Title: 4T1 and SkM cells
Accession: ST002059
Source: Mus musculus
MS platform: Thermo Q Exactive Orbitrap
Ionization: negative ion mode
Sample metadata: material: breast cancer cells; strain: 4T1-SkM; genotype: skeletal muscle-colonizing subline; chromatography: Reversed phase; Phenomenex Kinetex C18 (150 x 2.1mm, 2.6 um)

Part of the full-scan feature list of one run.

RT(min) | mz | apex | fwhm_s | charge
0.55 | 174.946 | 3.3e5 | 2 | -
0.55 | 164.956 | 2.9e5 | 2 | -
0.57 | 134.893 | 3.9e6 | 5 | -
0.57 | 196.894 | 1.6e6 | 6 | -
0.57 | 136.890 | 1.3e6 | 5 | -
0.57 | 135.894 | 4.3e5 | 5 | 1
0.57 | 133.013 | 4.0e5 | 2 | 1
0.57 | 76.986 | 2.1e5 | 2 | -
0.57 | 197.894 | 1.7e5 | 6 | -
0.57 | 92.927 | 1.3e5 | 2 | -
0.58 | 132.899 | 1.7e5 | 5 | -
0.58 | 132.029 | 6.3e5 | 3 | -
0.58 | 128.034 | 1.8e5 | 4 | -
0.58 | 88.003 | 1.5e5 | 5 | -
0.59 | 356.999 | 3.0e5 | 4 | -
0.59 | 184.985 | 1.4e5 | 4 | -
0.59 | 168.990 | 1.1e5 | 4 | -
0.59 | 259.022 | 6.2e5 | 6 | -
0.61 | 142.974 | 3.6e5 | 2 | -
0.61 | 512.822 | 1.0e5 | 3 | -
0.61 | 791.321 | 1.0e5 | 2 | -
0.61 | 194.946 | 4.8e7 | 3 | 1
0.61 | 176.935 | 2.1e7 | 3 | 1
0.61 | 292.923 | 1.9e7 | 3 | 1
0.61 | 390.900 | 6.3e6 | 3 | -
0.61 | 488.877 | 2.5e6 | 3 | -
0.61 | 586.854 | 1.2e6 | 3 | -
0.61 | 158.924 | 9.0e5 | 3 | -
0.61 | 684.831 | 5.4e5 | 3 | -
0.61 | 326.989 | 4.1e5 | 4 | 1
0.61 | 782.808 | 2.4e5 | 2 | -
0.61 | 100.003 | 1.9e5 | 4 | -
0.61 | 392.904 | 1.9e5 | 3 | -
0.61 | 333.059 | 1.8e5 | 4 | 1
0.61 | 706.813 | 1.7e5 | 3 | -
0.61 | 424.966 | 1.6e5 | 4 | -
0.61 | 228.064 | 1.4e5 | 3 | -
0.61 | 490.881 | 1.1e5 | 3 | -
0.61 | 880.786 | 1.0e5 | 2 | -
0.61 | 769.920 | 1.0e5 | 2 | -
0.61 | 454.976 | 9.6e4 | 4 | -
0.62 | 78.957 | 1.1e7 | 4 | -
0.62 | 88.987 | 4.3e6 | 4 | 1
0.62 | 186.964 | 1.2e6 | 4 | 1
0.62 | 229.011 | 1.2e6 | 4 | -
0.62 | 132.029 | 7.3e5 | 2 | 1
0.62 | 510.859 | 6.2e5 | 3 | -
0.62 | 475.989 | 3.4e5 | 2 | -
0.62 | 608.836 | 3.2e5 | 4 | -
0.62 | 72.992 | 2.7e5 | 4 | -
0.62 | 273.038 | 2.4e5 | 4 | -
0.62 | 573.966 | 2.2e5 | 2 | -
0.62 | 254.913 | 1.5e5 | 4 | -
0.62 | 671.944 | 1.3e5 | 2 | -
0.62 | 141.029 | 9.5e4 | 5 | -
0.63 | 96.968 | 9.6e7 | 4 | 1
0.63 | 146.045 | 1.9e6 | 5 | 1
0.63 | 168.042 | 3.2e5 | 2 | -
0.63 | 280.036 | 3.2e5 | 2 | -
0.63 | 218.035 | 3.0e5 | 2 | -
0.63 | 378.012 | 2.1e5 | 2 | -
0.63 | 191.019 | 1.1e5 | 5 | -
0.63 | 300.049 | 9.9e4 | 4 | -
0.63 | 132.945 | 2.9e7 | 2 | -
0.63 | 134.942 | 1.0e7 | 2 | -
0.63 | 216.928 | 6.1e6 | 1 | -
0.63 | 314.905 | 3.0e6 | 2 | -
0.63 | 336.887 | 1.3e6 | 1 | -
0.63 | 198.917 | 9.3e5 | 1 | -
0.63 | 252.905 | 5.1e5 | 1 | -
0.63 | 72.942 | 2.8e5 | 1 | -
0.63 | 308.099 | 2.5e5 | 2 | -
0.63 | 195.975 | 2.3e5 | 1 | -
0.63 | 193.978 | 2.1e5 | 1 | -
0.63 | 254.902 | 1.8e5 | 1 | -
0.63 | 144.969 | 1.2e5 | 1 | -
0.64 | 154.927 | 1.2e7 | 2 | -
0.64 | 156.924 | 4.1e6 | 2 | -
0.64 | 274.887 | 1.4e6 | 1 | -
0.64 | 136.916 | 8.0e5 | 2 | -
0.64 | 332.846 | 7.8e5 | 1 | -
0.64 | 250.860 | 5.8e5 | 1 | -
0.64 | 334.843 | 4.6e5 | 1 | -
0.64 | 392.801 | 4.0e5 | 1 | -
0.64 | 450.760 | 3.4e5 | 1 | -
0.64 | 140.975 | 3.1e5 | 1 | -
0.64 | 70.945 | 2.6e5 | 2 | -
0.64 | 138.914 | 2.3e5 | 1 | -
0.64 | 87.971 | 1.9e5 | 1 | -
0.64 | 128.891 | 1.6e5 | 1 | -
0.64 | 212.886 | 4.4e6 | 1 | -
0.64 | 214.883 | 2.8e6 | 1 | -
0.64 | 270.846 | 1.9e6 | 2 | -
0.64 | 272.843 | 1.8e6 | 2 | -
0.64 | 330.801 | 1.5e6 | 2 | -
0.64 | 328.804 | 1.2e6 | 2 | -
0.64 | 332.798 | 7.0e5 | 2 | -
0.64 | 274.840 | 6.2e5 | 2 | -
0.64 | 248.863 | 5.3e5 | 1 | -
0.64 | 411.740 | 1.5e5 | 1 | -
0.64 | 165.836 | 1.4e5 | 2 | -
0.65 | 92.927 | 4.9e7 | 2 | -
0.65 | 94.924 | 3.3e7 | 2 | -
0.65 | 268.801 | 1.1e7 | 1 | -
0.65 | 270.798 | 6.8e6 | 1 | -
0.65 | 266.804 | 6.7e6 | 1 | -
0.65 | 152.883 | 5.5e6 | 2 | -
0.65 | 150.886 | 5.5e6 | 2 | -
0.65 | 210.842 | 3.9e6 | 1 | -
0.65 | 326.760 | 3.3e6 | 1 | -
0.65 | 208.845 | 3.0e6 | 1 | -
0.65 | 328.757 | 2.7e6 | 1 | -
0.65 | 272.795 | 2.1e6 | 1 | -
0.65 | 212.839 | 2.0e6 | 1 | -
0.65 | 386.715 | 1.9e6 | 1 | -
0.65 | 384.718 | 1.8e6 | 1 | -
0.65 | 154.880 | 1.8e6 | 2 | -
0.65 | 324.763 | 1.6e6 | 1 | -
0.65 | 444.674 | 1.4e6 | 1 | -
0.65 | 502.633 | 1.4e6 | 1 | 1
0.65 | 234.869 | 1.2e6 | 2 | -
0.65 | 442.677 | 1.2e6 | 1 | -
0.65 | 330.754 | 1.1e6 | 1 | -
0.65 | 388.760 | 1.1e6 | 1 | -
0.65 | 560.591 | 1.0e6 | 1 | -
0.65 | 500.636 | 1.0e6 | 1 | -
0.65 | 388.712 | 9.4e5 | 1 | -
0.65 | 446.671 | 8.5e5 | 1 | -
0.65 | 562.588 | 7.9e5 | 1 | -
0.65 | 382.721 | 7.2e5 | 1 | -
0.65 | 80.973 | 7.1e5 | 2 | -
0.65 | 236.866 | 6.9e5 | 2 | -
0.65 | 390.757 | 6.7e5 | 1 | -
0.65 | 558.594 | 6.3e5 | 1 | -
0.65 | 386.763 | 6.0e5 | 1 | -
0.65 | 410.742 | 5.5e5 | 2 | -
0.65 | 440.680 | 5.2e5 | 1 | -
0.65 | 526.659 | 5.1e5 | 1 | 1
0.65 | 294.824 | 4.8e5 | 2 | -
0.65 | 352.783 | 4.8e5 | 2 | -
0.65 | 284.775 | 4.7e5 | 1 | -
0.65 | 468.700 | 4.6e5 | 1 | -
0.65 | 506.627 | 4.4e5 | 1 | -
0.65 | 586.615 | 4.4e5 | 1 | -
0.65 | 486.665 | 4.3e5 | 1 | -
0.65 | 485.666 | 4.3e5 | 1 | -
0.65 | 544.624 | 4.2e5 | 1 | -
0.65 | 497.678 | 4.1e5 | 1 | -
0.65 | 564.585 | 4.1e5 | 1 | -
0.65 | 350.786 | 4.0e5 | 2 | -
0.65 | 470.697 | 3.8e5 | 1 | 1
0.65 | 620.547 | 3.7e5 | 1 | -
0.65 | 108.901 | 3.6e5 | 2 | -
0.65 | 446.719 | 3.6e5 | 1 | -
0.65 | 214.836 | 3.5e5 | 1 | -
0.65 | 398.728 | 3.5e5 | 1 | -
0.65 | 274.792 | 3.4e5 | 1 | -
0.65 | 515.645 | 3.4e5 | 1 | -
0.65 | 448.668 | 3.4e5 | 1 | -
0.65 | 545.623 | 3.4e5 | 1 | 1
0.65 | 487.664 | 3.3e5 | 1 | -
0.65 | 644.574 | 3.3e5 | 1 | -
0.65 | 484.668 | 3.3e5 | 1 | -
0.65 | 427.708 | 3.2e5 | 1 | -
0.65 | 82.970 | 3.2e5 | 2 | -
0.65 | 584.618 | 3.2e5 | 1 | -
0.65 | 618.550 | 3.2e5 | 1 | -
0.65 | 573.603 | 3.2e5 | 1 | -
0.65 | 397.730 | 3.1e5 | 1 | -
0.65 | 516.642 | 3.0e5 | 1 | -
0.65 | 390.709 | 3.0e5 | 1 | -
0.65 | 504.677 | 3.0e5 | 1 | -
0.65 | 286.772 | 2.9e5 | 1 | -
0.65 | 498.639 | 2.9e5 | 1 | -
0.65 | 282.778 | 2.9e5 | 1 | -
0.65 | 499.676 | 2.9e5 | 1 | -
0.65 | 439.721 | 2.8e5 | 1 | -
0.65 | 469.698 | 2.8e5 | 1 | -
0.65 | 646.571 | 2.7e5 | 1 | -
0.65 | 543.625 | 2.7e5 | 1 | -
0.65 | 557.634 | 2.7e5 | 1 | -
0.65 | 588.612 | 2.6e5 | 1 | -
0.65 | 574.601 | 2.6e5 | 1 | -
0.65 | 457.686 | 2.6e5 | 1 | -
0.65 | 332.751 | 2.6e5 | 1 | -
0.65 | 342.734 | 2.5e5 | 1 | -
0.65 | 399.727 | 2.5e5 | 1 | -
0.65 | 498.678 | 2.5e5 | 1 | -
0.65 | 642.577 | 2.5e5 | 1 | -
0.65 | 513.647 | 2.4e5 | 1 | -
0.65 | 448.716 | 2.4e5 | 1 | -
0.65 | 702.532 | 2.3e5 | 1 | -
0.65 | 428.706 | 2.3e5 | 1 | -
0.65 | 555.637 | 2.3e5 | 1 | -
0.65 | 440.720 | 2.3e5 | 1 | -
0.65 | 506.675 | 2.2e5 | 1 | -
0.65 | 530.653 | 2.2e5 | 1 | -
0.65 | 110.898 | 2.1e5 | 2 | -
0.65 | 396.731 | 2.1e5 | 1 | -
0.65 | 524.662 | 2.1e5 | 1 | -
0.65 | 508.670 | 1.9e5 | 1 | -
0.65 | 466.704 | 1.8e5 | 1 | -
0.65 | 575.601 | 1.8e5 | 1 | -
0.65 | 488.662 | 1.8e5 | 1 | -
0.65 | 344.730 | 1.7e5 | 1 | -
0.65 | 425.711 | 1.7e5 | 1 | -
0.65 | 441.717 | 1.6e5 | 1 | -
0.65 | 508.623 | 1.5e5 | 1 | -
0.65 | 163.839 | 1.4e5 | 2 | -
0.65 | 562.636 | 1.4e5 | 1 | -
0.65 | 566.628 | 1.3e5 | 1 | -
0.65 | 162.841 | 1.2e5 | 1 | -
0.65 | 501.672 | 1.2e5 | 1 | -
0.65 | 559.632 | 1.0e5 | 1 | -
0.65 | 278.830 | 2.8e6 | 1 | -
0.65 | 276.833 | 2.2e6 | 1 | -
0.65 | 218.874 | 1.4e6 | 2 | -
0.65 | 220.871 | 1.4e6 | 2 | -
0.65 | 280.827 | 1.3e6 | 2 | -
0.65 | 336.789 | 8.3e5 | 1 | -
0.65 | 215.032 | 7.7e5 | 2 | -
0.65 | 338.785 | 5.7e5 | 1 | -
0.65 | 334.792 | 5.3e5 | 1 | -
0.65 | 292.828 | 5.3e5 | 2 | -
0.65 | 394.747 | 5.0e5 | 1 | -
0.65 | 222.915 | 5.0e5 | 2 | -
0.65 | 222.868 | 4.3e5 | 2 | -
0.65 | 396.744 | 4.1e5 | 1 | -
0.65 | 452.706 | 4.1e5 | 1 | -
0.65 | 412.739 | 3.3e5 | 2 | -
0.65 | 392.753 | 3.1e5 | 2 | -
0.65 | 408.745 | 3.0e5 | 2 | -
0.65 | 282.824 | 2.6e5 | 2 | -
0.65 | 354.780 | 2.3e5 | 2 | -
0.65 | 450.711 | 2.1e5 | 2 | -
0.65 | 280.874 | 2.1e5 | 1 | -
0.65 | 510.665 | 1.9e5 | 1 | -
0.65 | 224.912 | 1.8e5 | 2 | -
0.65 | 146.946 | 1.8e5 | 2 | -
0.65 | 420.771 | 1.7e5 | 1 | -
0.65 | 282.871 | 1.4e5 | 1 | -
0.65 | 414.736 | 1.4e5 | 1 | -
0.65 | 601.584 | 1.3e5 | 1 | -
0.65 | 130.956 | 1.3e5 | 2 | -
0.66 | 102.955 | 2.0e7 | 2 | 1
0.66 | 286.862 | 2.2e6 | 1 | -
0.66 | 288.859 | 2.1e6 | 1 | -
0.66 | 228.903 | 1.9e6 | 2 | -
0.66 | 116.971 | 1.8e6 | 2 | -
0.66 | 164.956 | 1.8e6 | 3 | -
0.66 | 230.900 | 1.2e6 | 2 | -
0.66 | 160.914 | 1.1e6 | 2 | -
0.66 | 346.817 | 7.9e5 | 1 | -
0.66 | 162.911 | 7.6e5 | 2 | -
0.66 | 356.846 | 6.8e5 | 2 | -
0.66 | 244.897 | 6.7e5 | 2 | -
0.66 | 118.968 | 6.3e5 | 2 | -
0.66 | 290.856 | 6.0e5 | 1 | -
0.66 | 354.849 | 6.0e5 | 2 | -
0.66 | 344.820 | 5.5e5 | 2 | -
0.66 | 404.776 | 4.5e5 | 2 | -
0.66 | 124.006 | 3.8e5 | 3 | -
0.66 | 302.856 | 3.6e5 | 2 | -
0.66 | 414.805 | 3.5e5 | 1 | -
0.66 | 348.815 | 3.4e5 | 2 | -
0.66 | 302.874 | 3.3e5 | 1 | -
0.66 | 472.763 | 3.1e5 | 1 | -
0.66 | 242.918 | 3.1e5 | 1 | -
0.66 | 300.877 | 3.0e5 | 2 | -
0.66 | 412.808 | 2.9e5 | 1 | -
0.66 | 217.048 | 2.7e5 | 2 | -
0.66 | 406.773 | 2.7e5 | 1 | -
0.66 | 464.732 | 2.6e5 | 1 | -
0.66 | 217.029 | 2.6e5 | 2 | -
0.66 | 402.779 | 2.5e5 | 1 | -
0.66 | 368.864 | 2.5e5 | 1 | -
0.66 | 360.815 | 2.3e5 | 2 | -
0.66 | 370.862 | 2.3e5 | 1 | -
0.66 | 304.853 | 2.3e5 | 1 | -
0.66 | 145.061 | 2.2e5 | 3 | -
0.66 | 370.844 | 2.2e5 | 1 | -
0.66 | 244.915 | 1.9e5 | 1 | -
0.66 | 362.812 | 1.9e5 | 1 | -
0.66 | 540.751 | 1.9e5 | 1 | -
0.66 | 246.895 | 1.9e5 | 2 | -
0.66 | 232.897 | 1.8e5 | 1 | -
0.66 | 474.761 | 1.8e5 | 2 | -
0.66 | 416.803 | 1.8e5 | 1 | -
0.66 | 372.841 | 1.5e5 | 1 | -
0.66 | 290.903 | 1.3e5 | 2 | -
0.66 | 118.929 | 9.7e4 | 2 | -
0.66 | 302.836 | 9.3e4 | 1 | -
0.66 | 296.890 | 2.0e6 | 2 | -
0.66 | 170.943 | 1.5e6 | 2 | -
0.66 | 298.887 | 1.3e6 | 2 | -
0.66 | 181.071 | 6.1e5 | 2 | -
0.66 | 172.940 | 4.9e5 | 2 | -
0.66 | 310.906 | 4.8e5 | 2 | -
0.66 | 366.875 | 4.6e5 | 2 | -
0.66 | 126.904 | 3.7e5 | 1 | -
0.66 | 312.885 | 3.5e5 | 2 | -
0.66 | 378.894 | 3.3e5 | 2 | -
0.66 | 422.837 | 3.2e5 | 1 | -
0.66 | 424.834 | 3.2e5 | 1 | -
0.66 | 312.903 | 3.0e5 | 2 | -
0.66 | 184.959 | 2.3e5 | 2 | -
0.66 | 482.792 | 2.1e5 | 1 | -
0.66 | 380.890 | 1.9e5 | 2 | -
0.66 | 492.821 | 1.9e5 | 1 | -
0.66 | 490.824 | 1.8e5 | 2 | -
0.66 | 300.885 | 1.7e5 | 1 | -
0.66 | 314.882 | 1.5e5 | 1 | -
0.66 | 358.844 | 1.4e5 | 1 | -
0.66 | 548.782 | 1.0e5 | 1 | -
0.66 | 438.849 | 1.0e5 | 1 | -
0.66 | 618.768 | 9.9e4 | 1 | -
0.66 | 504.840 | 9.7e4 | 1 | -
0.66 | 506.837 | 9.5e4 | 1 | -
0.67 | 238.931 | 2.6e6 | 2 | 1
0.67 | 364.878 | 7.6e5 | 2 | -
0.67 | 252.947 | 6.1e5 | 2 | -
0.67 | 232.944 | 4.2e5 | 4 | -
0.67 | 432.865 | 4.2e5 | 2 | -
0.67 | 434.862 | 2.5e5 | 2 | -
0.67 | 254.944 | 2.1e5 | 2 | -
0.67 | 446.881 | 2.1e5 | 2 | -
0.67 | 178.972 | 2.1e5 | 4 | -
0.67 | 380.873 | 1.9e5 | 2 | -
0.67 | 334.951 | 1.9e5 | 2 | -
0.67 | 179.055 | 1.6e5 | 2 | -
0.67 | 514.868 | 1.6e5 | 2 | -
0.67 | 560.808 | 1.5e5 | 1 | -
0.67 | 322.893 | 1.3e5 | 3 | -
0.67 | 448.878 | 1.2e5 | 2 | -
0.67 | 246.960 | 1.2e5 | 3 | -
0.67 | 140.985 | 1.1e5 | 2 | -
0.67 | 516.865 | 1.1e5 | 2 | -
0.67 | 186.938 | 1.1e5 | 4 | -
0.67 | 300.932 | 1.0e5 | 3 | -
0.67 | 626.799 | 1.0e5 | 1 | -
0.67 | 448.860 | 9.6e4 | 2 | -
0.68 | 306.919 | 2.6e6 | 2 | 1
0.68 | 374.907 | 1.4e6 | 3 | 1
0.68 | 320.935 | 9.2e5 | 2 | 1
0.68 | 442.894 | 7.3e5 | 5 | -
0.68 | 254.926 | 6.7e5 | 4 | -
0.68 | 388.922 | 6.4e5 | 3 | 1
0.68 | 456.910 | 5.1e5 | 3 | 1
0.68 | 322.914 | 3.7e5 | 6 | -
0.68 | 500.853 | 3.0e5 | 2 | -
0.68 | 76.987 | 2.4e5 | 6 | -
0.68 | 568.840 | 2.1e5 | 2 | -
0.68 | 502.850 | 1.8e5 | 2 | -
0.68 | 402.938 | 1.8e5 | 3 | -
0.68 | 225.061 | 1.8e5 | 2 | -
0.68 | 470.925 | 1.6e5 | 3 | -
0.68 | 538.913 | 1.5e5 | 4 | -
0.68 | 582.856 | 1.4e5 | 2 | -
0.68 | 570.837 | 1.4e5 | 2 | -
0.68 | 636.828 | 1.2e5 | 2 | -
0.68 | 580.866 | 1.1e5 | 5 | -
0.68 | 650.844 | 1.0e5 | 2 | -
0.68 | 510.881 | 4.8e5 | 5 | -
0.68 | 524.897 | 3.5e5 | 4 | -
0.68 | 444.891 | 2.1e5 | 5 | -
0.68 | 390.901 | 1.9e5 | 5 | -
0.68 | 512.878 | 1.2e5 | 5 | -
0.68 | 526.895 | 1.1e5 | 4 | -
0.68 | 606.901 | 1.0e5 | 4 | -
0.69 | 592.885 | 2.7e5 | 5 | 1
0.70 | 714.845 | 1.1e5 | 5 | 1
0.70 | 141.016 | 9.2e5 | 5 | 1
0.70 | 84.989 | 2.6e5 | 8 | -
0.70 | 660.873 | 1.8e5 | 4 | 1
0.70 | 728.861 | 1.2e5 | 5 | 1
0.71 | 426.982 | 2.7e5 | 3 | 1
0.71 | 578.869 | 2.6e5 | 5 | -
0.71 | 630.945 | 2.0e5 | 3 | 1
0.72 | 127.000 | 8.3e6 | 5 | 1
0.72 | 180.972 | 5.3e6 | 5 | 1
0.72 | 330.964 | 3.7e6 | 3 | 1
0.72 | 262.976 | 3.5e6 | 4 | 1
0.72 | 398.951 | 2.7e6 | 3 | 1
0.72 | 466.938 | 2.3e6 | 3 | 1
0.72 | 194.988 | 1.7e6 | 4 | 1
0.72 | 344.979 | 1.0e6 | 3 | 1
0.72 | 412.967 | 9.7e5 | 3 | 1
0.72 | 480.954 | 9.1e5 | 3 | 1
0.72 | 276.992 | 8.3e5 | 4 | 1
0.72 | 548.942 | 7.0e5 | 3 | 1
0.72 | 616.929 | 6.1e5 | 2 | 1
0.72 | 209.004 | 2.9e5 | 4 | -
0.72 | 494.970 | 2.4e5 | 3 | -
0.72 | 562.957 | 2.3e5 | 3 | 1
0.72 | 358.995 | 1.9e5 | 4 | -
0.72 | 291.008 | 1.4e5 | 4 | -
0.72 | 731.881 | 1.2e5 | 2 | -
0.72 | 820.892 | 1.2e5 | 2 | -
0.72 | 632.903 | 1.1e5 | 3 | -
0.72 | 698.932 | 1.1e5 | 3 | -
